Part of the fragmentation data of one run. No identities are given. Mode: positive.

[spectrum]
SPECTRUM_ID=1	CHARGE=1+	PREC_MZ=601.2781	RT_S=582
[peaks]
67.0549 / 5, 79.0540 / 6, 81.0332 / 20, 81.0705 / 4, 83.0504 / 12, 84.0784 / 4
93.0693 / 5, 95.0458 / 5, 99.0421 / 5, 131.0883 / 12, 135.1199 / 4, 139.0726 / 5
141.0891 / 5, 142.0931 / 5, 159.0814 / 13, 179.0698 / 5, 196.1411 / 4, 201.1276 / 5
209.1192 / 4, 211.1140 / 5, 231.1439 / 4, 233.0661 / 5, 245.1513 / 6, 276.1742 / 4
277.1019 / 4, 287.1628 / 6, 360.0106 / 7, 377.2314 / 5, 383.6957 / 5, 452.0286 / 5
494.8776 / 4, 511.2397 / 5, 555.2688 / 100, 556.2640 / 10, 595.6216 / 5, 596.3280 / 4

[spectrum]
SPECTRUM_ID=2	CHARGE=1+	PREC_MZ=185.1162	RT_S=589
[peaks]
51.9392 / 5, 66.9694 / 4, 71.0484 / 30, 74.9311 / 4, 102.9534 / 19, 105.0054 / 38
106.9793 / 7, 107.0852 / 35, 108.9994 / 21, 109.9870 / 23, 118.9504 / 21, 120.9512 / 51
122.9158 / 28, 122.9670 / 43, 129.0104 / 39, 130.9472 / 43, 130.9781 / 5, 134.9651 / 28
135.0187 / 32, 136.9877 / 100, 139.1138 / 17, 152.9055 / 19, 152.9774 / 12, 185.1146 / 28

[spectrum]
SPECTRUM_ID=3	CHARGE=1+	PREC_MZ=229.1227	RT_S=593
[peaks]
82.0699 / 35, 84.9575 / 62, 115.0526 / 17, 148.1210 / 8, 166.9872 / 38, 178.8866 / 53
178.9736 / 22, 180.9903 / 20, 182.8790 / 24, 183.0696 / 30, 183.0903 / 8, 194.1239 / 29
196.8955 / 16, 229.1223 / 100

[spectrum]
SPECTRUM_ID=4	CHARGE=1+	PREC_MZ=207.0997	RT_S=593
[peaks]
68.9837 / 94, 84.9592 / 33, 90.9897 / 18, 107.0093 / 52, 107.0302 / 24, 128.9654 / 65
136.9321 / 20, 142.9435 / 46, 144.1121 / 27, 151.0323 / 15, 156.9624 / 63, 157.1838 / 6
159.0038 / 83, 159.0584 / 4, 162.9682 / 42, 171.1160 / 16, 174.9630 / 100

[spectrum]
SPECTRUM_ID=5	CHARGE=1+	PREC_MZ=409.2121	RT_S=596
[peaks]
86.0956 / 4, 111.0098 / 4, 117.0546 / 5, 145.0255 / 4, 163.0004 / 5, 183.0637 / 4
199.1456 / 4, 201.0805 / 15, 206.1079 / 2, 213.1151 / 4, 231.1080 / 3, 247.0860 / 100
248.9409 / 2, 249.1436 / 4, 266.0175 / 5, 276.9786 / 10, 311.8347 / 10, 319.1783 / 2
321.1185 / 3, 326.8209 / 7, 331.0382 / 2, 332.9397 / 3, 342.8020 / 4, 344.8888 / 4
363.2024 / 5, 364.2672 / 5, 391.1756 / 3

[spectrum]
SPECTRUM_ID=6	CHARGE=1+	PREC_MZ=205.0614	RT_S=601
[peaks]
84.9595 / 100, 99.1044 / 3, 100.9725 / 4, 109.1002 / 7, 114.9682 / 5, 116.9271 / 13
122.9460 / 17, 124.9634 / 76, 129.0597 / 3, 130.8824 / 26, 138.9817 / 11, 154.9758 / 58
168.9902 / 54, 172.9449 / 16, 172.9842 / 49, 173.0413 / 15, 175.0667 / 2, 188.9691 / 54
200.9293 / 6

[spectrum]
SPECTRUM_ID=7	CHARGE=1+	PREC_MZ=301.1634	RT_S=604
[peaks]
97.0613 / 4, 189.9969 / 2, 208.0205 / 2, 209.0497 / 12, 213.1026 / 4, 227.0576 / 9
229.9536 / 4, 269.1364 / 100, 283.0071 / 2, 295.0955 / 6, 301.1641 / 16

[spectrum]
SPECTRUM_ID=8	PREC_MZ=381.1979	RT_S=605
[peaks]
89.0594 / 1, 320.1754 / 1, 349.0439 / 1, 349.8502 / 1, 373.2139 / 5, 381.1967 / 100

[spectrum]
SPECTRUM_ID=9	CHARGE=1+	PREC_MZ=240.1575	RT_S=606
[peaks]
79.9193 / 5, 84.9599 / 30, 117.9299 / 21, 146.9532 / 12, 153.8827 / 22, 161.0318 / 36
161.0637 / 3, 188.9754 / 8, 190.9446 / 20, 202.0340 / 12, 203.9899 / 14, 208.1303 / 100
208.8738 / 12, 209.0461 / 17, 211.9735 / 8, 214.8517 / 6, 221.9938 / 11, 222.0732 / 6
222.9129 / 6

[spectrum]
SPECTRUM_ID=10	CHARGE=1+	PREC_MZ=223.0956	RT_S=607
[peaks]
57.0721 / 99, 58.0723 / 82, 93.0113 / 38, 93.0339 / 3, 128.9413 / 30, 136.9200 / 90
136.9583 / 8, 150.0303 / 10, 172.9311 / 93, 172.9560 / 39, 174.9458 / 21, 176.9515 / 33
176.9877 / 32, 177.0404 / 72, 177.0679 / 8, 177.0956 / 4, 186.9690 / 21, 186.9856 / 3
188.9469 / 89, 190.9454 / 88, 191.1021 / 54, 201.0232 / 100

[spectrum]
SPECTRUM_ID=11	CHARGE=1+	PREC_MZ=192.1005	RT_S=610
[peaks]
51.9402 / 32, 56.9665 / 61, 74.0678 / 26, 81.9508 / 72, 84.9596 / 100, 84.9945 / 8
88.0192 / 73, 97.1043 / 23, 97.9485 / 16, 100.0572 / 4, 106.0892 / 66, 116.9300 / 62
116.9608 / 12, 116.9872 / 3, 126.9453 / 51, 130.0134 / 25, 133.0657 / 58, 136.9238 / 44
146.0792 / 97, 146.1440 / 3, 147.0088 / 7, 151.9223 / 39, 160.0199 / 60, 188.9687 / 27
192.0993 / 74

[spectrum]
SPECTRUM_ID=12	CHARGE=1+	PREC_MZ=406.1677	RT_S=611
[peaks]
84.0775 / 5, 86.0956 / 2, 88.8960 / 1, 102.0912 / 3, 184.0623 / 18, 204.0611 / 5
206.0831 / 1, 208.0676 / 5, 208.1317 / 3, 214.1187 / 1, 243.1027 / 1, 268.1643 / 5
311.0915 / 5, 318.6637 / 4, 319.8171 / 1, 337.8617 / 3, 340.8854 / 1, 341.9642 / 1
342.9489 / 2, 343.2124 / 2, 353.6823 / 4, 362.1605 / 1, 372.9557 / 5, 387.0935 / 2
406.1673 / 100

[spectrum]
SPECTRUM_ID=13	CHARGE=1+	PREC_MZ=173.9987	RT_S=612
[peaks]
57.0703 / 17, 62.0589 / 51, 62.0907 / 3, 84.9608 / 100, 95.0595 / 15, 97.9671 / 9
100.1136 / 23, 111.9567 / 8, 111.9947 / 28, 112.0048 / 6, 142.9479 / 42, 146.9103 / 26
170.8886 / 9

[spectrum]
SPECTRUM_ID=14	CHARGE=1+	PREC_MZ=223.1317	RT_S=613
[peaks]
56.9630 / 32, 57.0676 / 9, 102.0897 / 33, 123.0118 / 19, 123.1159 / 21, 131.0021 / 48
131.0372 / 3, 141.1338 / 7, 162.9365 / 12, 172.9359 / 15, 176.9559 / 55, 177.8590 / 4
178.9519 / 40, 191.0783 / 34, 191.1028 / 100, 191.2307 / 12, 192.9216 / 9, 204.9804 / 84
205.0535 / 3

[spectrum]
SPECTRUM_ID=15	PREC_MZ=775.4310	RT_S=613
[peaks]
91.0547 / 1, 136.0854 / 1, 324.1832 / 1, 694.7230 / 2, 743.0512 / 1, 743.4020 / 1
771.3854 / 6, 771.5120 / 1, 772.0553 / 1, 772.9182 / 6, 773.1589 / 1, 773.3416 / 6
775.4281 / 100

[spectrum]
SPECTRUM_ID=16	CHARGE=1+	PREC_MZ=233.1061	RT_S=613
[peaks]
110.1187 / 15, 113.9077 / 25, 127.0078 / 41, 129.0175 / 42, 129.0712 / 27, 136.9299 / 46
140.9846 / 35, 142.9830 / 68, 143.8425 / 12, 144.8320 / 7, 156.8881 / 25, 158.9576 / 9
175.0075 / 63, 175.0805 / 4, 177.0661 / 7, 182.0553 / 29, 188.9855 / 36, 200.9390 / 14
200.9643 / 10, 203.1007 / 14, 214.9994 / 26, 215.9460 / 51, 223.8276 / 43, 233.1043 / 100

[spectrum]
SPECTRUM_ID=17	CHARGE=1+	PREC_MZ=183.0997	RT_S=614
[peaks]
58.9609 / 58, 74.9371 / 21, 81.0682 / 16, 84.9597 / 96, 93.0697 / 100, 103.0141 / 52
103.0385 / 2, 118.9225 / 23, 118.9406 / 18, 118.9626 / 41, 132.9073 / 47, 133.0246 / 92
133.9816 / 5, 134.9973 / 31, 135.0210 / 4, 136.9299 / 33, 137.0396 / 4, 138.9132 / 5
138.9750 / 72, 140.9151 / 12, 147.0022 / 3, 150.9426 / 6, 151.0156 / 35, 151.0580 / 64
153.0167 / 13

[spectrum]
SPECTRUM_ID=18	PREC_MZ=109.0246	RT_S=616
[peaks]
76.9282 / 33, 77.0519 / 1, 79.0139 / 38, 81.9670 / 17, 82.0159 / 1, 84.9582 / 5
92.9849 / 5, 95.0110 / 4, 107.0087 / 18, 109.0253 / 100

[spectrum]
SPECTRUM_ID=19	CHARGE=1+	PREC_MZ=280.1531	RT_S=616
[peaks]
65.9160 / 1, 84.9607 / 15, 84.9946 / 1, 105.0352 / 11, 125.0213 / 1, 131.9821 / 5
149.0537 / 8, 159.0979 / 2, 185.8920 / 6, 198.9299 / 3, 198.9685 / 2, 205.1187 / 5
212.9610 / 2, 218.0342 / 1, 230.9538 / 4, 233.8940 / 2, 234.0683 / 4, 234.9901 / 2
236.2036 / 10, 244.9813 / 2, 246.8887 / 2, 250.9792 / 4, 262.9347 / 1, 280.1546 / 100

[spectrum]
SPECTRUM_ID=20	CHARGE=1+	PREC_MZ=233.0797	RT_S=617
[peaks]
96.0241 / 41, 96.0601 / 2, 96.0729 / 3, 124.9367 / 12, 142.9822 / 26, 211.9277 / 18
211.9668 / 1, 214.9464 / 19, 233.0768 / 100

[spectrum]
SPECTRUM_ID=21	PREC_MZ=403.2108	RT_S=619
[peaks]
233.0804 / 1, 316.8933 / 2, 366.8739 / 1, 366.9427 / 1, 370.8380 / 2, 370.8868 / 2
371.0325 / 1, 383.8494 / 1, 384.9398 / 1, 385.8569 / 1, 387.0318 / 1, 387.4166 / 2
395.2321 / 7, 396.8914 / 2, 403.2115 / 100

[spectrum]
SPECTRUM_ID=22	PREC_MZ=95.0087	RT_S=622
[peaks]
64.9976 / 7, 67.0155 / 8, 67.0513 / 5, 92.9942 / 6, 95.0086 / 100

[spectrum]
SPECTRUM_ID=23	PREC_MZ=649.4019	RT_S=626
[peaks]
59.0473 / 3, 133.0856 / 4, 474.6846 / 5, 502.8855 / 5, 580.2786 / 3, 581.1119 / 2
590.9619 / 6, 599.9441 / 6, 631.8235 / 5, 632.4294 / 6, 641.4600 / 6, 643.8936 / 2
644.4896 / 3, 644.6141 / 6, 645.2864 / 6, 645.4089 / 6, 645.7850 / 9, 646.0775 / 2
646.2177 / 6, 646.4210 / 9, 646.5155 / 7, 646.8531 / 2, 647.3752 / 5, 647.4745 / 4
647.6418 / 5, 647.7062 / 7, 647.7506 / 9, 647.8446 / 8, 649.4009 / 100

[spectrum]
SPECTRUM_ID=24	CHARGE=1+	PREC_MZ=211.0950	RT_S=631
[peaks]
71.0508 / 44, 95.0184 / 53, 95.0359 / 12, 101.0625 / 76, 133.0979 / 46, 137.0437 / 31
149.0576 / 100, 149.0831 / 43, 153.0392 / 99, 155.0389 / 51, 155.0648 / 9, 163.0540 / 38
188.0812 / 5, 193.0734 / 87

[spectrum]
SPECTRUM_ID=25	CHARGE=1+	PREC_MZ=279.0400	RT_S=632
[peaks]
57.0301 / 10, 70.9807 / 13, 72.0785 / 6, 84.9607 / 78, 85.0009 / 3, 125.0945 / 9
137.0444 / 11, 155.0392 / 30, 168.9959 / 13, 169.0092 / 5, 183.1578 / 12, 193.0715 / 40
193.9855 / 7, 205.0186 / 7, 211.0828 / 24, 218.9373 / 9, 222.9129 / 11, 228.9720 / 7
229.1977 / 13, 230.0824 / 2, 235.1342 / 12, 242.9370 / 15, 260.9500 / 31, 279.0406 / 100

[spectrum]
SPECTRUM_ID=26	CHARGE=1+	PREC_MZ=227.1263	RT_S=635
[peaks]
56.9667 / 2, 63.0251 / 2, 82.9786 / 4, 83.0882 / 3, 84.9579 / 7, 111.0091 / 6
119.0152 / 7, 128.9602 / 3, 135.0104 / 6, 153.0235 / 51, 163.0415 / 8, 165.0222 / 16
165.0579 / 6, 165.0759 / 7, 171.0310 / 9, 173.0318 / 10, 188.9461 / 3, 189.0173 / 3
191.0355 / 12, 195.0962 / 22, 209.0488 / 100, 209.1699 / 3

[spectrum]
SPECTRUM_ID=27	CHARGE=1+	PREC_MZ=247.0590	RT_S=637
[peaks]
62.9793 / 46, 84.9591 / 100, 100.1109 / 6, 105.0333 / 18, 124.9920 / 35, 129.0257 / 32
151.0019 / 60, 151.0453 / 3, 182.9624 / 30, 196.9848 / 36, 199.0904 / 47, 211.1297 / 55
226.0947 / 24

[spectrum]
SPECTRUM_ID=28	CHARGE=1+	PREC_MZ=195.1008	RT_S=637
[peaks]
69.0682 / 20, 84.9590 / 100, 91.0383 / 40, 105.0692 / 26, 109.0307 / 52, 109.0542 / 4
128.9611 / 25, 145.0312 / 44, 165.0752 / 28, 177.0259 / 45, 177.0772 / 10, 182.8776 / 21
193.0545 / 48

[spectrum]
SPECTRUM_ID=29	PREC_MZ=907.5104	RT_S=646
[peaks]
145.1042 / 3, 319.7483 / 2, 361.1915 / 2, 463.3264 / 1, 548.6682 / 4, 695.9546 / 3
811.6775 / 4, 816.6233 / 6, 888.9370 / 2, 888.9780 / 1, 892.1060 / 4, 895.8844 / 1
900.4773 / 3, 903.7836 / 6, 903.8908 / 1, 904.8542 / 4, 905.6290 / 2, 905.7117 / 10
905.8615 / 1, 907.5082 / 100

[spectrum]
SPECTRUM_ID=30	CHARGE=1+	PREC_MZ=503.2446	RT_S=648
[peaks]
145.0169 / 4, 189.0424 / 3, 233.0704 / 15, 277.0939 / 8, 303.1093 / 3, 370.1340 / 2
370.1694 / 7, 370.6820 / 3, 392.1896 / 5, 414.6977 / 3, 436.2168 / 4, 449.2231 / 2
458.2283 / 27, 458.7284 / 9, 471.7489 / 3, 480.2421 / 100, 480.3246 / 3, 480.7433 / 40
481.2432 / 4, 493.7413 / 4

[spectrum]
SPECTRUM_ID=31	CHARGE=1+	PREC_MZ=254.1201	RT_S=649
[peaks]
165.0838 / 3, 190.9056 / 24, 218.0522 / 10, 222.1146 / 7, 231.9806 / 10, 254.1206 / 100

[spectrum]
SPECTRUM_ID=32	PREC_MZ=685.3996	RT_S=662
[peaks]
133.0621 / 1, 299.1973 / 2, 478.2861 / 1, 519.7341 / 1, 561.6268 / 4, 603.6913 / 3
632.1121 / 4, 632.2003 / 1, 666.1912 / 4, 666.2488 / 4, 672.3795 / 2, 674.5493 / 4
674.5885 / 2, 674.6379 / 1, 678.6752 / 1, 678.7483 / 3, 679.1777 / 4, 679.2743 / 6
680.1534 / 4, 680.9526 / 4, 681.0322 / 5, 681.1066 / 8, 681.2283 / 3, 681.3521 / 5
682.3785 / 5, 682.5815 / 4, 682.8851 / 3, 683.4786 / 4, 683.6320 / 5, 683.7624 / 1
685.4017 / 100

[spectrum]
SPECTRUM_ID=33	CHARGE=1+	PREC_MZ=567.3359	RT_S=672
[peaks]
67.0558 / 3, 80.0567 / 4, 81.0370 / 3, 83.0480 / 3, 87.1001 / 2, 89.0590 / 11
105.0695 / 4, 139.0774 / 3, 143.0846 / 3, 149.0984 / 2, 152.0552 / 2, 155.0833 / 3
167.0681 / 3, 173.0987 / 2, 174.0718 / 4, 175.1107 / 2, 203.1036 / 2, 240.1120 / 4
247.1340 / 2, 262.1302 / 4, 328.1637 / 2, 328.2055 / 2, 345.2066 / 3, 443.1584 / 2
452.2042 / 2, 513.2686 / 3, 524.7537 / 3, 535.2897 / 33, 535.7904 / 20, 536.2921 / 6
538.2962 / 8, 538.8516 / 3, 545.2800 / 2, 558.7787 / 5, 559.4410 / 3, 567.3371 / 100

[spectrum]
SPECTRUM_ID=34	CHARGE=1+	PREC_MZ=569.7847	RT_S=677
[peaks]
55.0541 / 3, 83.0481 / 2, 157.0985 / 2, 189.0429 / 7, 233.0710 / 9, 277.0941 / 7
319.8488 / 2, 436.2138 / 3, 449.7108 / 2, 493.2536 / 2, 493.7495 / 2, 494.2493 / 3
502.2587 / 2, 524.2660 / 19, 524.7665 / 4, 546.2798 / 100, 546.7827 / 57, 547.2377 / 3
547.2831 / 16

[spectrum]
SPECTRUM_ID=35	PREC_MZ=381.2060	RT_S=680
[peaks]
67.0157 / 2, 188.1063 / 3, 220.1103 / 3, 254.1470 / 2, 339.9132 / 2, 362.9039 / 1
363.8251 / 1, 365.1291 / 2, 381.2054 / 100

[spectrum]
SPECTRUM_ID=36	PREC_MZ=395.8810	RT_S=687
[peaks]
89.0573 / 1, 132.0552 / 1, 286.1449 / 1, 358.4428 / 1, 379.8575 / 1, 389.2030 / 1
395.8799 / 100

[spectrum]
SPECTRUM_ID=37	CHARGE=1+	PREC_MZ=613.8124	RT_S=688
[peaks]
105.0718 / 3, 145.0196 / 2, 233.0683 / 8, 277.0987 / 6, 303.1109 / 4, 321.1245 / 3
458.2319 / 2, 568.2939 / 9, 568.7917 / 5, 569.3021 / 2, 590.3074 / 100, 590.8101 / 64
591.3101 / 26, 591.8167 / 2, 603.8063 / 2

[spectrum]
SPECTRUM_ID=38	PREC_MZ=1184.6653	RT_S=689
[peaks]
401.1811 / 3, 716.3567 / 5, 887.0444 / 1, 961.1722 / 5, 961.2524 / 2, 1065.6254 / 2
1067.8898 / 2, 1127.4485 / 2, 1163.1235 / 5, 1182.9663 / 2, 1183.0487 / 5, 1184.6656 / 100

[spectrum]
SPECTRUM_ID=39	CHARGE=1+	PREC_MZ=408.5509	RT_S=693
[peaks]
89.0607 / 100, 104.0422 / 25, 122.0674 / 28, 133.0865 / 51, 135.0995 / 12, 144.0721 / 8
166.0891 / 39, 177.1098 / 10, 188.1020 / 18, 218.1046 / 8, 233.0712 / 17, 240.1137 / 51
260.0888 / 10, 277.0946 / 39, 280.9501 / 18, 303.1133 / 12, 307.1537 / 25, 331.1743 / 12
365.1522 / 9, 391.1571 / 9, 393.8760 / 35, 394.2038 / 14, 397.2641 / 9

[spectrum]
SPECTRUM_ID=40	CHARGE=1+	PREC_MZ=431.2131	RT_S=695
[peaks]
76.9956 / 8, 144.0073 / 10, 145.0161 / 10, 151.0339 / 8, 157.0216 / 17, 189.0436 / 34
233.0727 / 100, 234.0703 / 6, 237.0620 / 16, 259.0816 / 9, 277.0931 / 29, 321.1028 / 7
357.1752 / 14, 365.8432 / 11, 386.1523 / 15, 386.8624 / 13, 387.1768 / 8, 401.2016 / 43
406.2201 / 14, 415.1976 / 10, 415.8763 / 77, 416.2158 / 39, 418.2056 / 11

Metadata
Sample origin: Mus musculus
Acquired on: 6545 Q-TOF LC/MS
Preparation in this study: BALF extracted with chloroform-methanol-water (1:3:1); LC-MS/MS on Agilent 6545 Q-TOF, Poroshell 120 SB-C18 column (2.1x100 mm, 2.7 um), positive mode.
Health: healthy
Treatment: untreated
Material: bronchoalveolar lavage fluid
Latitude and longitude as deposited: 40.00 N, 83.02 W
Extract: chloroform-methanol-water (1:3:1)
Dataset: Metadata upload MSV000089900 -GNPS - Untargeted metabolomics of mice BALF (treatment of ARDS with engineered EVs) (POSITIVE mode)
